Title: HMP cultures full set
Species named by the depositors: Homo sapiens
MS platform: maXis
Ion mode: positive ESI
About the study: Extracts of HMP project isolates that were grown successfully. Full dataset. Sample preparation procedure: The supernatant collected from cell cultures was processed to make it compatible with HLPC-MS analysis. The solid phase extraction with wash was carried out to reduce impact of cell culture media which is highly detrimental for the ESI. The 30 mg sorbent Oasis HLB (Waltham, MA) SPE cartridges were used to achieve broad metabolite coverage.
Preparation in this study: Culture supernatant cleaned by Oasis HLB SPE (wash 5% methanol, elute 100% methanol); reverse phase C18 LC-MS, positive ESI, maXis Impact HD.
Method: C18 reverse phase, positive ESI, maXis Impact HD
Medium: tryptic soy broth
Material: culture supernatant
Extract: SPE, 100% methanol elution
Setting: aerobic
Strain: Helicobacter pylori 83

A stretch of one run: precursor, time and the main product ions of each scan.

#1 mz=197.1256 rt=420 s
Mass | norm. int. %
--- | ---
98.0559 | 6.3
123.0854 | 5.3
141.1377 | 3.6
149.9576 | 3.0
154.0727 | 10.4
169.1282 | 12.0
170.1359 | 3.3
170.9900 | 2.1
173.1314 | 5.8
190.9866 | 2.8
195.0252 | 3.0
197.1247 | 100.0

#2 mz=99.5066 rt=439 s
Mass | norm. int. %
--- | ---
87.9965 | 11.0
97.0044 | 100.0
98.0022 | 33.8

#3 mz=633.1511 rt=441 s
Mass | norm. int. %
--- | ---
169.0479 | 2.2
190.9000 | 1.1
223.0594 | 5.5
224.0649 | 3.0
225.0428 | 4.4
226.0345 | 1.8
227.0239 | 1.4
227.0490 | 1.1
228.0225 | 1.8
267.0212 | 1.5
268.0101 | 1.3
282.0551 | 1.5
282.8232 | 1.1
285.0352 | 2.0
287.0059 | 1.6
293.0401 | 1.1
297.0797 | 1.5
298.0921 | 1.1
299.0837 | 3.8
300.0583 | 1.8
300.0908 | 1.9
302.9601 | 1.3
303.0254 | 1.3
303.0474 | 1.4
307.0179 | 1.2
327.3445 | 1.2
355.0670 | 1.7
357.0550 | 2.4
357.0853 | 2.7
358.0620 | 1.3
371.1043 | 2.8
372.1016 | 2.6
373.0932 | 4.1
375.1068 | 1.4
612.8266 | 1.2
633.1515 | 100.0

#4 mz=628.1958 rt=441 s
Mass | norm. int. %
--- | ---
75.0384 | 10.7
92.0556 | 9.5
167.0565 | 27.3
197.1349 | 9.2
210.1797 | 8.3
223.0637 | 81.6
224.0645 | 20.8
225.0447 | 62.3
227.0225 | 18.4
248.9854 | 14.5
266.9979 | 19.3
281.0515 | 28.8
283.0305 | 16.3
284.0276 | 13.6
285.0076 | 70.6
286.0110 | 28.5
297.0782 | 19.9
299.0603 | 93.5
300.0643 | 13.4
301.0619 | 14.2
303.0211 | 16.3
355.0724 | 59.7
356.0627 | 11.3
357.0673 | 23.1
359.0370 | 11.6
360.0312 | 11.3
366.9923 | 11.3
371.1035 | 100.0
372.1033 | 40.6
373.0751 | 8.3
373.1173 | 8.3
374.0856 | 12.8
429.0851 | 37.7
431.0888 | 9.2
445.1230 | 15.1
625.3833 | 9.8

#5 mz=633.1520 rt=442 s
Mass | norm. int. %
--- | ---
168.0469 | 0.6
210.9959 | 0.6
223.0620 | 1.9
224.0657 | 1.6
224.9933 | 0.5
225.0484 | 2.2
226.0417 | 1.1
227.0529 | 1.2
268.9940 | 1.6
270.9770 | 0.6
297.0862 | 0.5
298.0841 | 1.4
299.0672 | 1.0
300.0709 | 0.9
355.0705 | 1.3
356.0676 | 2.1
357.0602 | 1.4
360.0460 | 0.5
361.0209 | 1.1
371.1018 | 3.2
372.0962 | 1.6
373.1007 | 3.5
374.0962 | 2.4
375.0796 | 0.7
430.0859 | 0.6
432.0848 | 0.7
448.1294 | 0.6
633.1517 | 100.0

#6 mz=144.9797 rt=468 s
Mass | norm. int. %
--- | ---
117.9544 | 10.3
118.0595 | 25.9
121.9607 | 100.0
123.9579 | 8.0
131.9583 | 4.9

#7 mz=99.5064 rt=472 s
Mass | norm. int. %
--- | ---
87.9976 | 4.8
97.0036 | 100.0

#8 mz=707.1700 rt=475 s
Mass | norm. int. %
--- | ---
151.0401 | 1.1
167.0486 | 0.7
176.9822 | 0.5
209.0269 | 0.6
223.0641 | 3.4
224.0639 | 2.0
225.0418 | 2.7
226.0457 | 1.1
227.0386 | 1.3
228.0237 | 0.6
283.0237 | 0.9
285.0157 | 0.9
297.0863 | 1.0
298.0820 | 1.4
299.0613 | 4.0
300.0680 | 2.8
301.0664 | 1.9
355.0206 | 0.9
355.0668 | 1.5
356.0695 | 2.6
357.0721 | 3.6
360.0309 | 0.7
361.0286 | 0.8
371.1001 | 2.7
372.1032 | 2.3
373.0646 | 0.6
373.1020 | 4.6
430.0967 | 2.5
431.0833 | 2.6
432.0839 | 0.9
438.8752 | 0.6
445.1306 | 0.9
446.1258 | 0.8
447.1196 | 2.1
448.1177 | 1.1
707.1689 | 100.0

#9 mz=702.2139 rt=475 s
Mass | norm. int. %
--- | ---
91.0556 | 23.5
150.0409 | 8.5
167.0544 | 35.6
191.0045 | 9.1
209.0124 | 14.2
223.0639 | 39.0
225.0403 | 77.3
226.0411 | 23.9
227.0369 | 29.4
239.0948 | 14.4
265.0248 | 9.1
266.9997 | 25.9
268.9980 | 8.3
269.9807 | 9.5
281.0474 | 17.2
283.0332 | 15.3
285.0113 | 78.0
287.0055 | 12.5
297.0805 | 20.6
299.0611 | 100.0
300.0630 | 28.2
343.0086 | 9.5
355.0707 | 88.3
356.0723 | 28.6
357.0611 | 12.9
359.0305 | 39.0
361.0271 | 12.9
371.1042 | 99.4
372.1011 | 32.2
373.0924 | 20.3
374.0890 | 9.7
429.0898 | 45.6
430.0977 | 27.5
431.0940 | 10.4
445.1243 | 38.5
446.1268 | 20.6

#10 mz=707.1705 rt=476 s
Mass | norm. int. %
--- | ---
167.0528 | 0.9
205.0571 | 0.8
209.0236 | 1.7
223.0606 | 2.9
224.0664 | 2.1
225.0431 | 3.3
226.0387 | 0.9
226.0583 | 0.9
227.0142 | 0.9
266.9976 | 0.9
278.2010 | 0.9
285.0092 | 2.3
287.0062 | 1.1
298.0844 | 1.2
299.0646 | 3.5
300.0552 | 1.9
300.0776 | 1.3
301.0566 | 1.8
355.0726 | 1.0
356.0644 | 1.9
357.0656 | 1.4
358.0940 | 0.8
359.0224 | 1.0
361.0291 | 1.5
371.0953 | 3.7
372.1000 | 2.2
373.1020 | 3.4
430.0909 | 2.1
431.0900 | 2.1
445.1233 | 1.0
446.1272 | 1.3
447.1218 | 1.6
448.1057 | 2.0
449.0783 | 1.0
449.1164 | 0.9
707.1717 | 100.0

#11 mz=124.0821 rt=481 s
Mass | norm. int. %
--- | ---
83.0502 | 7.1
96.0501 | 6.7
116.9624 | 3.6
124.0829 | 100.0

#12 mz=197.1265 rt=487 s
Mass | norm. int. %
--- | ---
98.0532 | 24.2
115.0786 | 6.3
121.0953 | 11.7
125.0665 | 16.1
141.0172 | 9.9
141.1349 | 8.1
154.0723 | 5.8
156.1074 | 8.1
169.1324 | 13.0
173.0580 | 14.4
187.9622 | 8.1
197.1278 | 100.0

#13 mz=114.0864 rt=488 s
Mass | norm. int. %
--- | ---
74.9317 | 12.1
98.9995 | 8.8
99.9991 | 24.2
102.9450 | 15.1
108.0071 | 9.1
109.0049 | 10.8
114.0852 | 100.0

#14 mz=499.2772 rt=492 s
Mass | norm. int. %
--- | ---
162.9045 | 8.4
163.9045 | 8.7
166.0514 | 6.2
230.2490 | 10.0
235.1377 | 8.1
242.0078 | 7.5
251.1365 | 7.8
256.0110 | 7.5
272.8177 | 6.9
284.7818 | 6.2
284.8152 | 5.3
296.0295 | 5.3
329.1185 | 4.4
329.1720 | 6.2
333.0558 | 5.6
346.7792 | 8.1
377.7355 | 6.5
391.3069 | 7.2
452.8001 | 5.0
496.5272 | 6.2
499.2744 | 100.0

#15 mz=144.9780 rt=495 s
Mass | norm. int. %
--- | ---
116.9657 | 3.9
121.9621 | 100.0
122.8391 | 2.6
123.9624 | 7.7
131.9590 | 23.4
134.9738 | 3.4
135.9639 | 6.2
144.9808 | 10.7

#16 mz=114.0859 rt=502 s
Mass | norm. int. %
--- | ---
74.9322 | 6.2
89.9962 | 5.9
92.9450 | 12.4
98.9999 | 10.2
108.0061 | 16.8
109.0073 | 8.4
114.0883 | 100.0

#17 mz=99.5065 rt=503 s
Mass | norm. int. %
--- | ---
80.0137 | 45.5
86.9975 | 35.4
87.9970 | 100.0
88.9938 | 33.3
96.9996 | 38.4
97.9942 | 25.2

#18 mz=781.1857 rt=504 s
Mass | norm. int. %
--- | ---
147.0631 | 1.5
167.0511 | 2.7
185.8862 | 1.5
223.0647 | 2.5
224.0584 | 2.7
225.0376 | 2.8
226.0418 | 2.7
227.0419 | 2.5
267.9927 | 1.7
268.9811 | 2.3
270.9737 | 2.0
283.0334 | 1.9
285.0048 | 3.9
286.0058 | 2.6
287.0110 | 3.5
299.0598 | 4.8
300.0603 | 4.4
301.0601 | 2.9
345.9781 | 1.5
355.0689 | 7.9
356.0730 | 6.1
357.0632 | 4.3
358.0725 | 1.7
360.0273 | 2.2
371.1011 | 5.1
372.1035 | 7.5
373.0983 | 9.8
374.1001 | 1.9
429.0899 | 1.9
430.0870 | 1.3
431.0563 | 1.4
431.0868 | 3.7
446.1169 | 4.7
447.1143 | 5.3
505.1088 | 1.8
781.1860 | 100.0

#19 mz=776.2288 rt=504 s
Mass | norm. int. %
--- | ---
167.0513 | 20.3
209.0101 | 16.0
223.0650 | 29.5
224.0617 | 16.3
225.0426 | 72.3
226.0414 | 21.9
227.0149 | 12.9
239.0935 | 9.3
267.0002 | 26.2
268.9760 | 16.6
281.0478 | 23.1
283.0289 | 26.7
285.0100 | 69.4
286.0134 | 17.7
297.0833 | 37.2
299.0621 | 64.9
300.0597 | 19.4
303.0136 | 8.5
305.0201 | 10.1
342.9956 | 11.3
355.0725 | 69.3
356.0770 | 19.4
357.0601 | 17.4
359.0303 | 49.3
360.0244 | 8.5
361.0292 | 8.1
371.0987 | 100.0
372.0968 | 28.1
372.1399 | 9.9
373.0835 | 19.5
429.0837 | 19.2
430.0954 | 9.6
445.1277 | 17.1
446.1222 | 9.9
447.1168 | 11.0
503.1057 | 12.4

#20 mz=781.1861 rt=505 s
Mass | norm. int. %
--- | ---
167.0484 | 1.2
207.0298 | 1.1
223.0619 | 3.9
224.0633 | 2.6
225.0424 | 3.1
226.0462 | 1.7
227.0343 | 1.2
267.0007 | 1.8
285.0218 | 2.7
286.0088 | 1.4
287.0077 | 2.0
297.0825 | 2.7
299.0652 | 3.8
300.0630 | 3.7
301.0597 | 2.8
355.0667 | 3.4
356.0705 | 3.6
357.0678 | 2.5
358.0640 | 1.4
359.0321 | 2.1
360.0275 | 2.1
361.0255 | 1.2
371.1000 | 7.0
372.0996 | 6.8
373.0976 | 4.4
374.0978 | 3.2
375.0897 | 1.3
429.0853 | 1.3
430.0945 | 2.1
431.0784 | 1.5
445.1196 | 2.5
446.1193 | 2.6
447.1233 | 2.2
448.1264 | 1.4
504.0963 | 1.1
781.1852 | 100.0

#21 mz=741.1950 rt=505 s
Mass | norm. int. %
--- | ---
91.0528 | 11.7
147.0600 | 5.7
149.0403 | 20.2
151.0368 | 6.1
167.0521 | 49.8
225.0412 | 23.7
226.0432 | 8.1
227.0435 | 7.7
239.0943 | 36.6
240.0967 | 9.3
266.9992 | 8.0
268.9745 | 5.9
281.0480 | 16.3
283.0271 | 14.1
283.0826 | 5.1
285.0083 | 7.6
295.1039 | 5.2
299.0621 | 100.0
300.0631 | 30.8
301.0594 | 10.7
342.9961 | 11.1
344.9765 | 15.7
345.9746 | 5.1
355.0695 | 13.1
357.0649 | 10.5
359.0309 | 34.2
360.0340 | 11.2
361.0211 | 5.8
372.1114 | 5.2
415.0404 | 16.4
416.0323 | 11.1
417.0253 | 9.5
429.0893 | 28.5
431.0864 | 6.9
503.1066 | 15.0
504.1061 | 7.2

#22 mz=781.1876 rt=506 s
Mass | norm. int. %
--- | ---
93.0434 | 2.0
94.0488 | 2.0
115.0428 | 1.5
155.1756 | 1.4
203.0535 | 1.5
211.1158 | 1.7
223.0408 | 2.1
223.0638 | 3.8
224.0594 | 2.8
225.0424 | 3.2
226.0445 | 3.2
227.0311 | 1.8
277.9173 | 1.7
284.0309 | 2.8
299.0649 | 2.3
300.0651 | 2.1
301.0774 | 2.8
355.0714 | 7.0
356.0725 | 2.9
357.0651 | 1.8
359.0134 | 1.9
360.0240 | 1.9
371.0994 | 6.7
372.1095 | 3.0
373.0983 | 2.4
375.0903 | 1.8
415.0357 | 1.5
429.0899 | 1.7
433.0475 | 1.8
445.1055 | 3.2
447.1226 | 4.8
448.1031 | 1.8
503.1059 | 2.2
506.0984 | 2.4
507.1031 | 1.5
781.1888 | 100.0

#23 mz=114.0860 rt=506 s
Mass | norm. int. %
--- | ---
79.0442 | 17.9
91.0118 | 5.7
99.4975 | 11.5
114.0870 | 100.0

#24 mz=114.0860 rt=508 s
Mass | norm. int. %
--- | ---
91.0002 | 8.5
99.0072 | 15.1
108.0029 | 18.7
114.0869 | 100.0

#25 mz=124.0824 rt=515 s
Mass | norm. int. %
--- | ---
95.0383 | 2.7
106.0169 | 2.8
106.0675 | 10.6
115.9569 | 2.3
124.0826 | 100.0

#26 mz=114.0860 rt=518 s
Mass | norm. int. %
--- | ---
89.9940 | 6.6
92.9389 | 4.9
99.0014 | 28.6
109.0132 | 8.7
111.0122 | 8.9
114.0855 | 100.0

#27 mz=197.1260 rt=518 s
Mass | norm. int. %
--- | ---
97.0773 | 5.6
98.0550 | 19.9
100.0678 | 8.1
113.0690 | 11.2
116.9623 | 8.1
123.0734 | 5.0
124.1046 | 6.9
126.0736 | 9.3
152.0626 | 7.8
154.0665 | 7.2
154.1289 | 5.6
154.1503 | 6.2
172.9773 | 8.4
176.9951 | 12.5
197.1249 | 100.0

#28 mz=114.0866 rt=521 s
Mass | norm. int. %
--- | ---
79.0435 | 17.4
102.9504 | 6.8
109.0045 | 11.6
111.0176 | 11.0
114.0860 | 100.0

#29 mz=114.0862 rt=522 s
Mass | norm. int. %
--- | ---
74.9307 | 5.6
94.9472 | 6.9
96.0746 | 9.0
97.0582 | 8.7
98.9993 | 19.3
100.0012 | 8.7
114.0865 | 100.0

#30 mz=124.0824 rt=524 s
Mass | norm. int. %
--- | ---
84.0388 | 7.4
95.0640 | 3.9
124.0827 | 100.0

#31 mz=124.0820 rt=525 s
Mass | norm. int. %
--- | ---
97.0707 | 4.4
101.0557 | 5.2
106.0703 | 8.5
124.0806 | 100.0

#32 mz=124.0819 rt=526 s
Mass | norm. int. %
--- | ---
80.0414 | 3.5
106.0679 | 10.6
124.0820 | 100.0

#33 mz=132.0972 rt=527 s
Mass | norm. int. %
--- | ---
86.0895 | 91.5
88.9940 | 40.4
97.0097 | 25.5
100.0045 | 38.3
106.0097 | 55.3
107.0068 | 35.1
107.8558 | 27.7
109.0121 | 21.3
110.0161 | 19.2
120.0191 | 31.9
121.9591 | 46.8
132.0957 | 100.0

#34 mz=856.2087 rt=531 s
Mass | norm. int. %
--- | ---
167.0559 | 3.7
169.0361 | 2.8
190.9001 | 4.3
207.0299 | 4.2
214.9734 | 2.8
223.0612 | 4.4
225.0441 | 7.5
227.0463 | 7.4
235.0308 | 2.8
243.0488 | 2.4
267.0014 | 2.7
283.0326 | 7.2
284.0343 | 3.5
285.0059 | 7.5
287.0270 | 4.7
297.0849 | 4.3
299.0630 | 8.0
300.0567 | 8.9
343.9994 | 2.6
355.0678 | 16.9
356.0717 | 4.0
357.0661 | 7.1
358.0692 | 3.2
359.0323 | 6.5
363.0146 | 2.4
371.1031 | 13.8
372.1118 | 9.1
373.1020 | 32.9
374.1000 | 2.9
415.3498 | 3.5
430.0755 | 4.3
431.0862 | 9.5
446.1227 | 3.0
447.1148 | 5.7
505.0868 | 2.9
856.2091 | 100.0

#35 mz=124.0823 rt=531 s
Mass | norm. int. %
--- | ---
106.0622 | 3.5
115.9474 | 3.8
124.0843 | 100.0

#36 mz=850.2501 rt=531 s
Mass | norm. int. %
--- | ---
91.0474 | 12.0
149.0415 | 10.9
167.0509 | 24.6
190.9986 | 9.5
209.0131 | 7.4
223.0655 | 44.7
225.0414 | 46.4
227.0333 | 8.5
267.0013 | 12.5
281.0519 | 13.3
283.0311 | 25.9
285.0086 | 71.6
286.0147 | 12.9
287.0044 | 18.3
297.0872 | 15.1
299.0631 | 92.6
300.0630 | 18.6
301.0539 | 17.2
344.9719 | 11.1
355.0713 | 84.4
356.0658 | 13.9
357.0723 | 8.1
359.0284 | 51.5
360.0331 | 15.5
371.1010 | 100.0
372.1006 | 26.4
373.0836 | 15.7
374.0797 | 8.5
374.1045 | 8.5
429.0870 | 31.9
430.0832 | 10.0
445.1212 | 66.5
446.1122 | 15.1
447.1140 | 7.5
503.1074 | 8.5
505.1190 | 7.5

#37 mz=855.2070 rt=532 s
Mass | norm. int. %
--- | ---
149.0435 | 4.3
190.9012 | 2.8
208.9102 | 2.5
223.0629 | 9.8
224.0617 | 2.4
225.0362 | 3.4
225.0616 | 4.6
266.9933 | 2.7
267.9955 | 3.1
281.0565 | 2.6
284.0330 | 3.1
285.0109 | 7.4
286.0072 | 4.1
287.0087 | 4.2
297.0924 | 3.6
299.0584 | 11.2
300.0645 | 4.3
355.0684 | 20.4
356.0733 | 15.1
357.0645 | 8.9
359.0277 | 13.5
360.0308 | 4.0
371.1029 | 16.4
372.1026 | 18.5
373.0969 | 12.0
374.0977 | 4.1
375.0759 | 4.7
375.1200 | 2.7
429.0893 | 3.9
431.0904 | 4.6
445.1204 | 8.6
446.1264 | 7.6
447.1112 | 7.7
448.1210 | 4.8
503.1025 | 2.5
855.2048 | 100.0

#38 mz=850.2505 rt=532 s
Mass | norm. int. %
--- | ---
91.0524 | 14.6
147.0638 | 13.0
167.0538 | 13.5
207.0323 | 17.8
223.0596 | 34.6
225.0419 | 46.8
227.0392 | 10.0
249.0048 | 10.0
250.9648 | 13.8
266.9973 | 35.4
268.0027 | 18.9
268.9821 | 12.2
281.0520 | 21.1
283.0470 | 15.4
285.0091 | 61.6
286.0055 | 20.0
287.0037 | 16.8
297.0784 | 39.7
299.0634 | 69.2
300.0579 | 24.1
301.0644 | 32.7
302.8262 | 10.3
341.0329 | 11.1
355.0729 | 91.9
356.0660 | 29.7
357.0637 | 14.1
359.0278 | 41.4
360.0304 | 17.8
361.0308 | 13.8
371.1027 | 100.0
372.1045 | 18.4
373.0966 | 11.6
429.0840 | 40.6
445.1228 | 48.9
446.1178 | 17.3
447.1298 | 15.4

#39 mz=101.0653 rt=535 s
Mass | norm. int. %
--- | ---
97.0069 | 12.5
97.9991 | 8.0
101.0639 | 100.0

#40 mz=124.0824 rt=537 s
Mass | norm. int. %
--- | ---
78.0266 | 3.5
81.0619 | 3.7
106.0643 | 3.5
115.9601 | 3.5
119.9593 | 5.7
124.0810 | 100.0
